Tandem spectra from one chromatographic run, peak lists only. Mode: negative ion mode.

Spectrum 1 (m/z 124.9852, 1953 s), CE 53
strong (>30%): 61.9883
medium (5-30%): 91.9927 96.9612
weak (<5%): 70.0654 108.9148

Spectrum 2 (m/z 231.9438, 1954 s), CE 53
strong (>30%): 61.9883
medium (5-30%): 60.0785 99.9272 114.9664

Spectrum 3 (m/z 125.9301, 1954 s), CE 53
strong (>30%): 58.9831 61.5455 61.6361 65.9985 94.6934 99.8461 125.9303

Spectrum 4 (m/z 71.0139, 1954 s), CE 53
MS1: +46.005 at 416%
strong (>30%): 71.0140
medium (5-30%): 59.0536 66.4496

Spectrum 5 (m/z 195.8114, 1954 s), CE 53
strong (>30%): 51.9904 61.9885 91.9886 91.9939 93.9637 160.8427

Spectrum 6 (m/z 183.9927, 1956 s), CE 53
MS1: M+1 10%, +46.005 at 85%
strong (>30%): 68.9958 69.9992
medium (5-30%): 91.9923 112.9873 113.9903
weak (<5%): 157.0932

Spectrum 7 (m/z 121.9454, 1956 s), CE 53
strong (>30%): 61.9883
weak (<5%): 73.0293 91.9899

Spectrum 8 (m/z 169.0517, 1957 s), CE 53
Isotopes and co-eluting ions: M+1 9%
strong (>30%): 57.0345 83.0145 85.0300 91.9924 132.0722 152.9684 169.0511

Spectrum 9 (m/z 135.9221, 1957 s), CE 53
strong (>30%): 61.9884
medium (5-30%): 68.5488 102.4239

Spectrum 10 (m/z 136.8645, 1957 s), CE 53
strong (>30%): 91.9930 93.0357 136.8639
medium (5-30%): 79.9579 86.0093 91.9882 119.9882 128.1010

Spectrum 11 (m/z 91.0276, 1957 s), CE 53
strong (>30%): 55.2252 56.9953 64.7165 82.2540 85.0436

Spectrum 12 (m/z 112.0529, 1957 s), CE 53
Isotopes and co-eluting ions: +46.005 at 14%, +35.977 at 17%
strong (>30%): 52.9005 55.9208 60.9935 63.9857 64.0567 80.9636 81.9473 81.9883 84.1189 86.9232 91.9889 100.0454 107.1324 107.1461 109.8464 112.0530
medium (5-30%): 54.0314 60.9443

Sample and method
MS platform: Thermo Q Exactive Orbitrap
Study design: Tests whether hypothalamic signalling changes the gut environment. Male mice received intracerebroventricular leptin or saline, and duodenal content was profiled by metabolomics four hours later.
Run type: pooled QC
Run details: chromatography: HILIC; Merck SeQuant ZIC-HILIC (150 x 2.1 mm, 5 µm); treatment group: Quality Control; material: Duodenum
Project: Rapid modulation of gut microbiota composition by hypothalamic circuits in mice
